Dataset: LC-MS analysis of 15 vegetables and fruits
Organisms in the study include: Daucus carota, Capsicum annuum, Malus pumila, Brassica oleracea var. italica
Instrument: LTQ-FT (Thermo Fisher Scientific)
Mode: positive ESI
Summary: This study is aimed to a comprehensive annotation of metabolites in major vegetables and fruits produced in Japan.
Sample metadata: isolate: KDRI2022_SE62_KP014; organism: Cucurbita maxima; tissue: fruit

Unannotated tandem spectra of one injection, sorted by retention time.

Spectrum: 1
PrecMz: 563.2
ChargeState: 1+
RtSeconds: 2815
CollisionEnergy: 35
peak_mz: [554.7, 549.8, 548.9, 546.5, 542.7, 532.4, 519.3, 518.0, 509.7, 501.1, 500.2, 499.2, 490.1, 482.5, 447.2, 402.1, 401.4, 383.4, 356.6, 319.4, 309.4, 221.1]
I: [30, 17, 28, 33, 16, 16, 17, 15, 22, 50, 77, 23, 24, 44, 15, 100, 39, 39, 19, 18, 17, 29]

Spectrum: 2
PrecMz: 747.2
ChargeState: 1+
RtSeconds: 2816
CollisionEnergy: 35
peak_mz: [641.1, 479.1]
I: [14, 100]

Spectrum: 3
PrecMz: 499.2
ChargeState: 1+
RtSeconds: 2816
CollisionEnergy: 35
peak_mz: [482.3, 481.5, 438.3, 338.0, 337.0, 336.3, 234.1, 233.1, 216.1, 215.0, 206.2, 205.2, 198.2, 197.0, 188.1, 187.0, 174.1, 173.1, 159.9, 159.0, 144.9]
I: [35, 5, 9, 38, 15, 7, 55, 34, 100, 68, 11, 7, 7, 12, 22, 19, 11, 19, 5, 6, 7]

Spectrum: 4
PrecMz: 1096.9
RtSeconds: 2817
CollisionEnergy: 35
peak_mz: [1084.4, 1082.7, 1082.0, 1073.0, 1071.1, 1069.9, 1056.6, 974.9, 915.4, 783.5, 782.4, 755.2, 707.4, 699.0, 684.5, 683.4, 679.7, 608.5, 586.4, 584.4, 524.1, 396.2]
I: [17, 16, 21, 24, 32, 84, 34, 23, 15, 49, 100, 34, 49, 18, 28, 96, 23, 17, 13, 26, 18, 27]

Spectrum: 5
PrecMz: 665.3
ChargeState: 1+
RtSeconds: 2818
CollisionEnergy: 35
peak_mz: [647.1, 633.2, 615.2, 510.2, 508.2]
I: [100, 22, 23, 10, 12]

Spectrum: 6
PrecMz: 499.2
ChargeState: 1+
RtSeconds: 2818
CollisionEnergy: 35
peak_mz: [482.3, 338.0, 337.3, 319.8, 318.5, 248.2, 234.1, 233.0, 216.0, 215.0, 207.0, 206.1, 205.0, 198.1, 196.9, 188.0, 187.0, 174.0, 172.7]
I: [20, 26, 18, 9, 5, 5, 42, 31, 100, 58, 4, 10, 6, 13, 7, 19, 24, 18, 11]

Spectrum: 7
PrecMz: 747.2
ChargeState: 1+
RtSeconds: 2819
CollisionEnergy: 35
peak_mz: [641.2, 479.1, 317.1]
I: [15, 100, 4]

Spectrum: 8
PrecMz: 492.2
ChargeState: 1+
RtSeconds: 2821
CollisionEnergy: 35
peak_mz: [447.1, 209.1, 167.2]
I: [5, 100, 5]

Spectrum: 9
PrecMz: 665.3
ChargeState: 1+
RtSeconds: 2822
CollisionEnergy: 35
peak_mz: [647.1, 633.1, 615.3, 510.2, 508.3]
I: [100, 17, 19, 6, 8]

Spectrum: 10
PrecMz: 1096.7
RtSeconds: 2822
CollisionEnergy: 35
peak_mz: [1072.1, 1045.3, 1024.9, 987.1, 938.8, 882.7, 809.1, 807.7, 783.5, 782.9, 782.2, 770.1, 683.2, 679.7, 594.5, 584.1, 581.4, 518.9, 426.6, 396.3, 391.8, 327.3]
I: [100, 61, 31, 24, 25, 13, 18, 34, 12, 25, 23, 20, 96, 33, 10, 10, 29, 16, 17, 28, 19, 28]

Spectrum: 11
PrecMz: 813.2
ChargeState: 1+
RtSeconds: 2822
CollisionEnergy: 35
peak_mz: [794.4, 780.9, 769.0, 743.2, 678.9, 668.2, 667.0, 641.3, 639.3, 624.9, 555.4, 528.9, 487.1, 479.0, 461.1, 359.2, 321.0, 317.1, 301.9, 285.3, 283.8, 257.3]
I: [18, 35, 11, 17, 38, 29, 55, 16, 10, 17, 9, 9, 10, 43, 10, 18, 15, 100, 10, 10, 9, 14]

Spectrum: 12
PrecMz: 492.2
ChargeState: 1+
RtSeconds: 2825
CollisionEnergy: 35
peak_mz: [209.1, 167.0, 151.0]
I: [100, 5, 5]

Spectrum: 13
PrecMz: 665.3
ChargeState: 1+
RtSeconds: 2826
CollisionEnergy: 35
peak_mz: [647.2, 646.6, 633.2, 615.2, 508.3]
I: [100, 9, 16, 24, 6]

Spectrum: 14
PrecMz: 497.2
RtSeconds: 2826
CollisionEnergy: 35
peak_mz: [453.3, 435.2, 411.3, 289.1, 245.0]
I: [100, 6, 8, 20, 6]

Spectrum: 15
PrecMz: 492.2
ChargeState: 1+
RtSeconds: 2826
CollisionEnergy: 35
peak_mz: [475.1, 457.2, 448.4, 447.1, 438.9, 411.6, 368.2, 331.1, 313.6, 210.1, 209.1, 168.1, 151.0]
I: [17, 7, 6, 5, 9, 4, 5, 7, 5, 93, 100, 5, 8]

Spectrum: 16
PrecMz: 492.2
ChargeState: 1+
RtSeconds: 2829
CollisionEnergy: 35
peak_mz: [209.0, 167.0]
I: [100, 6]

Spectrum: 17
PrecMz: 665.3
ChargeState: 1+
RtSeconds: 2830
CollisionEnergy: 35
peak_mz: [648.2, 647.3, 634.1, 616.3, 615.5]
I: [100, 17, 13, 21, 5]

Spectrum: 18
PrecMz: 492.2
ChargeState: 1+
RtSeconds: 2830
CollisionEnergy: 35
peak_mz: [475.8, 475.0, 470.0, 447.1, 428.8, 411.7, 289.0, 210.0, 209.0, 166.9, 152.1]
I: [5, 15, 5, 9, 4, 4, 10, 100, 79, 7, 4]

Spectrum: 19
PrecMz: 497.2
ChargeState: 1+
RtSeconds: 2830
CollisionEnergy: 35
peak_mz: [453.2, 435.3, 411.2, 289.0, 271.0, 245.0]
I: [100, 4, 10, 23, 5, 6]

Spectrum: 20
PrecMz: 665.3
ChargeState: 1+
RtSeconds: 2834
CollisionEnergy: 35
peak_mz: [648.1, 647.1, 634.2, 633.1, 616.3, 615.2, 510.3]
I: [100, 93, 14, 14, 23, 16, 5]

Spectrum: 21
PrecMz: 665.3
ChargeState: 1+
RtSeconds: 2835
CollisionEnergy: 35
peak_mz: [649.1, 635.3, 617.2, 616.3, 510.2]
I: [100, 21, 23, 4, 6]

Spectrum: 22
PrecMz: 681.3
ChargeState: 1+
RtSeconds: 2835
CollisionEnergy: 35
peak_mz: [663.2, 662.4, 649.2, 645.1, 631.1, 524.1, 337.1, 319.2, 301.1, 259.0]
I: [100, 5, 18, 78, 22, 12, 57, 51, 24, 7]

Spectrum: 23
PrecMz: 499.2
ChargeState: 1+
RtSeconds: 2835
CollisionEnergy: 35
peak_mz: [481.3, 455.2, 454.4, 395.2, 377.3, 349.1, 336.8, 318.6, 251.1, 233.0, 215.0, 205.2, 197.1, 187.1, 173.0, 168.9, 159.0, 144.9]
I: [7, 12, 6, 4, 25, 4, 32, 5, 5, 50, 100, 12, 7, 26, 17, 4, 7, 5]

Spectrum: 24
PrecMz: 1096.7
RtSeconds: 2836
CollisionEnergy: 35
peak_mz: [1074.2, 1071.8, 1068.2, 1065.5, 1045.1, 1040.7, 1040.0, 992.1, 903.7, 814.2, 810.3, 809.5, 782.6, 767.7, 755.8, 683.9, 683.3, 656.1, 639.4, 580.2, 576.2, 558.6]
I: [10, 100, 15, 76, 16, 21, 24, 30, 12, 9, 13, 11, 91, 25, 8, 7, 32, 8, 9, 11, 8, 17]

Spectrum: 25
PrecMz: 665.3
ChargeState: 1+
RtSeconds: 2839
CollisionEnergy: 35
peak_mz: [648.1, 647.1, 634.2, 633.1, 616.2, 615.2, 510.3]
I: [100, 99, 14, 16, 24, 18, 8]

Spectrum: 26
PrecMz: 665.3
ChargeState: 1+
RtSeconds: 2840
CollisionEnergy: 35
peak_mz: [649.1, 635.3, 634.7, 617.2, 510.3]
I: [100, 25, 5, 24, 4]

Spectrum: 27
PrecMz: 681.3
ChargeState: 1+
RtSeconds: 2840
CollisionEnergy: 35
peak_mz: [663.1, 649.1, 645.1, 631.1, 524.2, 344.9, 337.1, 319.2, 313.1, 301.2, 259.2]
I: [100, 17, 80, 27, 10, 5, 55, 52, 4, 28, 8]

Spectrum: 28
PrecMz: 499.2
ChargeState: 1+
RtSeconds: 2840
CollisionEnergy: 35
peak_mz: [481.1, 377.1, 359.1, 349.3, 337.0, 318.9, 251.1, 233.0, 215.0, 205.1, 197.1, 187.1, 179.0, 173.0, 144.9]
I: [8, 22, 8, 5, 33, 5, 7, 44, 100, 12, 10, 23, 4, 18, 5]

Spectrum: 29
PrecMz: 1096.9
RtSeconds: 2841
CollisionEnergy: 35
peak_mz: [1081.5, 1079.1, 1070.5, 1069.4, 1064.2, 1056.3, 1048.3, 1045.3, 934.2, 870.4, 783.3, 782.4, 755.5, 718.2, 707.4, 699.3, 683.5, 680.3, 608.6, 518.8, 456.3, 426.5]
I: [21, 17, 93, 26, 18, 13, 17, 44, 10, 35, 24, 100, 17, 23, 45, 12, 67, 11, 22, 30, 11, 17]

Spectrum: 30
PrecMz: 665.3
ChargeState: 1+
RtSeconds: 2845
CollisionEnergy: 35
peak_mz: [649.3, 648.6, 635.2, 617.2, 510.2, 496.1, 452.2]
I: [62, 14, 100, 21, 14, 5, 6]

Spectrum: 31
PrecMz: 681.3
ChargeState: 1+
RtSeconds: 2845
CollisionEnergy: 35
peak_mz: [663.2, 649.2, 645.3, 644.6, 631.3, 630.6, 524.1, 337.1, 319.1, 301.1, 259.1]
I: [100, 22, 92, 8, 23, 10, 15, 47, 58, 34, 8]

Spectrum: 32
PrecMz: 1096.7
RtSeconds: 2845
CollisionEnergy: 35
peak_mz: [1046.0, 1021.7, 1010.9, 984.4, 881.5, 809.5, 783.4, 782.6, 781.5, 780.4, 725.5, 715.2, 708.4, 684.5, 683.4, 630.7, 608.6, 560.1, 476.3, 357.1, 342.3]
I: [21, 24, 22, 26, 100, 39, 56, 48, 30, 39, 28, 53, 16, 9, 79, 27, 9, 24, 9, 12, 18]

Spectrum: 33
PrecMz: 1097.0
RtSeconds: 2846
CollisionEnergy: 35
peak_mz: [1083.6, 1080.6, 1072.8, 1071.5, 1060.2, 1000.8, 984.6, 882.7, 881.5, 878.8, 804.9, 790.8, 782.5, 707.2, 689.6, 683.4, 675.8, 613.3, 594.3, 584.3, 392.5, 357.4]
I: [13, 47, 19, 58, 14, 13, 10, 15, 11, 12, 28, 11, 100, 13, 10, 84, 18, 14, 10, 25, 13, 25]

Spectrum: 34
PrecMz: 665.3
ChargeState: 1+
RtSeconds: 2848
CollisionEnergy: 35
peak_mz: [647.2, 633.1, 615.2, 510.2]
I: [100, 15, 24, 4]

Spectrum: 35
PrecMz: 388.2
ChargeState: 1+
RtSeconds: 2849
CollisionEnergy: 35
peak_mz: [352.9, 335.0, 317.1, 266.0, 248.9, 248.2, 231.0, 213.1, 189.0, 126.9]
I: [22, 100, 9, 5, 28, 10, 64, 29, 7, 14]

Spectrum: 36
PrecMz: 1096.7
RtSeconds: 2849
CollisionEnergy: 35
peak_mz: [1069.8, 1060.1, 1033.7, 992.9, 989.9, 922.5, 900.3, 809.1, 804.7, 720.0, 715.6, 707.6, 683.3, 679.2, 623.5, 608.6, 481.5, 357.1]
I: [100, 14, 74, 44, 16, 7, 7, 5, 21, 7, 9, 26, 29, 6, 8, 22, 19, 11]

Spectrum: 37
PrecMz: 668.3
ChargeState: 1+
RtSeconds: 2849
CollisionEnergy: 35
peak_mz: [650.2, 636.2, 635.4, 618.1, 592.3, 511.2, 510.2, 497.1, 453.2, 452.3]
I: [6, 100, 26, 12, 4, 13, 4, 6, 8, 6]

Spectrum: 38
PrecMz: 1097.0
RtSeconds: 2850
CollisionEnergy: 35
peak_mz: [1076.0, 1071.5, 1069.1, 1054.1, 1025.7, 996.6, 823.5, 809.4, 783.7, 782.6, 765.9, 741.4, 707.4, 684.6, 683.3, 608.4, 565.6, 509.3, 495.4, 398.5, 391.9, 361.2]
I: [7, 33, 100, 25, 15, 7, 23, 6, 9, 76, 9, 11, 8, 20, 16, 11, 7, 9, 24, 10, 31, 7]

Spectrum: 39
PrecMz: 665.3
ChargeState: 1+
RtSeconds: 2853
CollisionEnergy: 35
peak_mz: [647.1, 633.2, 615.3]
I: [100, 15, 24]

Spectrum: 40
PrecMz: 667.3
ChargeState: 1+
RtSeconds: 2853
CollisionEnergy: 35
peak_mz: [650.2, 636.2, 635.2, 618.3, 617.2, 511.2, 510.2, 496.0, 453.4, 452.3]
I: [5, 100, 53, 11, 4, 11, 10, 5, 10, 10]

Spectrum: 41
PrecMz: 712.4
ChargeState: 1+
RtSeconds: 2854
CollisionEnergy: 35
peak_mz: [692.3, 667.2]
I: [12, 100]

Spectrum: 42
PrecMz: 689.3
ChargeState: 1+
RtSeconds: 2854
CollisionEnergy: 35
peak_mz: [657.2]
I: [100]

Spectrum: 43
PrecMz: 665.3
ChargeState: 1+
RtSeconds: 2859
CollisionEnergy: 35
peak_mz: [647.1, 633.1, 615.2]
I: [100, 16, 24]

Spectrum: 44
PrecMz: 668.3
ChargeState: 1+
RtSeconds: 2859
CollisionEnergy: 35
peak_mz: [650.2, 636.2, 635.2, 618.3, 617.2, 511.2, 510.2, 497.1, 453.3, 452.3]
I: [5, 100, 57, 11, 5, 10, 10, 5, 8, 12]

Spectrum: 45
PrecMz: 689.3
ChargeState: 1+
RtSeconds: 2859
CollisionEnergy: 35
peak_mz: [657.3]
I: [100]

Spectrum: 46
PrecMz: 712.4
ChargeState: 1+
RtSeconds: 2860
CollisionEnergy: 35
peak_mz: [692.3, 667.2]
I: [9, 100]

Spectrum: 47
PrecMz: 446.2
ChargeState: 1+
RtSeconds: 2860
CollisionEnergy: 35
peak_mz: [428.0, 411.0, 307.1, 306.4, 289.0, 162.8]
I: [6, 100, 36, 9, 24, 5]

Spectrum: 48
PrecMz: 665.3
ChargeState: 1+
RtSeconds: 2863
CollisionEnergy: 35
peak_mz: [648.2, 647.3, 634.2, 633.2, 616.3, 615.2]
I: [100, 29, 16, 4, 24, 5]

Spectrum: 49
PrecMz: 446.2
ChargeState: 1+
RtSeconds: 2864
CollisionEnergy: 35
peak_mz: [428.8, 411.0, 307.0, 306.4, 289.0, 162.9]
I: [6, 100, 43, 7, 24, 8]

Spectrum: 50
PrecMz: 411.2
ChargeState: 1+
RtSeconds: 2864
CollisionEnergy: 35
peak_mz: [393.2, 383.4, 375.3, 365.1, 327.3, 322.9, 309.1, 291.0, 288.9, 271.0, 270.1, 252.9, 234.9, 231.0, 213.1, 187.0, 168.9, 144.8, 127.0]
I: [41, 8, 4, 10, 4, 7, 100, 12, 50, 43, 12, 30, 4, 8, 7, 31, 19, 23, 72]

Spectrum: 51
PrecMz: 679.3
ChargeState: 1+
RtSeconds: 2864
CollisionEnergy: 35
peak_mz: [661.2, 647.3, 646.7, 643.3, 629.2, 611.2, 524.3, 523.2, 522.2, 490.2, 464.2]
I: [22, 26, 7, 37, 11, 5, 4, 7, 100, 5, 5]

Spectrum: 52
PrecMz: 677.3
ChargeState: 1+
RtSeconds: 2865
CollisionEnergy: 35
peak_mz: [659.3, 645.1, 538.2, 522.2, 520.2, 490.3]
I: [10, 19, 6, 100, 37, 5]

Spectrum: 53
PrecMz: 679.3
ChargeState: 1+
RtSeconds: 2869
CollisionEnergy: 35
peak_mz: [661.1, 647.2, 643.1, 629.2, 523.2, 522.2, 490.2, 464.2]
I: [26, 31, 38, 13, 6, 100, 5, 6]

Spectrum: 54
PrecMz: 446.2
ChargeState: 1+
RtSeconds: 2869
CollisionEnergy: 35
peak_mz: [428.6, 411.0, 410.2, 307.0, 306.3, 288.9, 270.9, 162.9]
I: [6, 100, 4, 45, 5, 28, 6, 9]

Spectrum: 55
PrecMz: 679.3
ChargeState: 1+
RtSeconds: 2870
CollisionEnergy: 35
peak_mz: [662.2, 661.1, 648.2, 647.2, 644.2, 643.2, 630.2, 629.2, 612.3, 523.2, 522.2, 491.2, 490.1]
I: [32, 11, 41, 28, 54, 22, 16, 7, 6, 100, 73, 5, 4]

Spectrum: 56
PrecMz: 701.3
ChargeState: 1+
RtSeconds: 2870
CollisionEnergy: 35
peak_mz: [669.3, 625.4]
I: [100, 5]

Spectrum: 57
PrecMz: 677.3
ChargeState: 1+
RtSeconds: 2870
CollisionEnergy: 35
peak_mz: [659.3, 645.3, 538.2, 522.3, 520.2, 490.3]
I: [9, 19, 7, 100, 41, 5]

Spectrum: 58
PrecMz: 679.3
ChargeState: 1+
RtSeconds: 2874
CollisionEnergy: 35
peak_mz: [661.1, 647.2, 643.2, 629.2, 611.3, 523.3, 522.2, 490.2, 464.2]
I: [24, 34, 37, 12, 4, 5, 100, 5, 4]

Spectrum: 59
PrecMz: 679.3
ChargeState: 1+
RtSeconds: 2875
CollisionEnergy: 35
peak_mz: [662.3, 661.2, 648.3, 647.2, 644.2, 643.1, 630.2, 629.3, 612.2, 523.2, 522.2, 491.2, 465.1]
I: [25, 13, 42, 19, 54, 21, 14, 6, 7, 100, 69, 5, 5]

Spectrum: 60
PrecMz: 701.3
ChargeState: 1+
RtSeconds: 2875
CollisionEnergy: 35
peak_mz: [669.3, 625.3]
I: [100, 5]

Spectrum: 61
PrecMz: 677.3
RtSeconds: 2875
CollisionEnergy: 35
peak_mz: [659.3, 645.2, 641.2, 538.0, 522.2, 520.2, 490.2]
I: [11, 19, 4, 7, 100, 33, 4]

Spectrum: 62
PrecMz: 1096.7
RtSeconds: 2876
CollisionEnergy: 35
peak_mz: [1078.6, 1075.3, 1071.8, 1069.0, 1053.7, 1050.3, 1048.8, 1042.3, 1029.0, 1023.6, 966.0, 935.7, 804.8, 783.5, 782.4, 721.9, 684.5, 683.6, 642.3, 588.4, 584.5, 356.8]
I: [32, 77, 83, 100, 18, 11, 51, 13, 35, 19, 20, 11, 13, 11, 28, 10, 28, 32, 29, 19, 18, 13]

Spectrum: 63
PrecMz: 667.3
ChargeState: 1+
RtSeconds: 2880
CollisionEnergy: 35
peak_mz: [649.2, 635.2, 617.2, 510.3, 496.1, 478.3, 452.3]
I: [5, 100, 11, 39, 6, 9, 14]
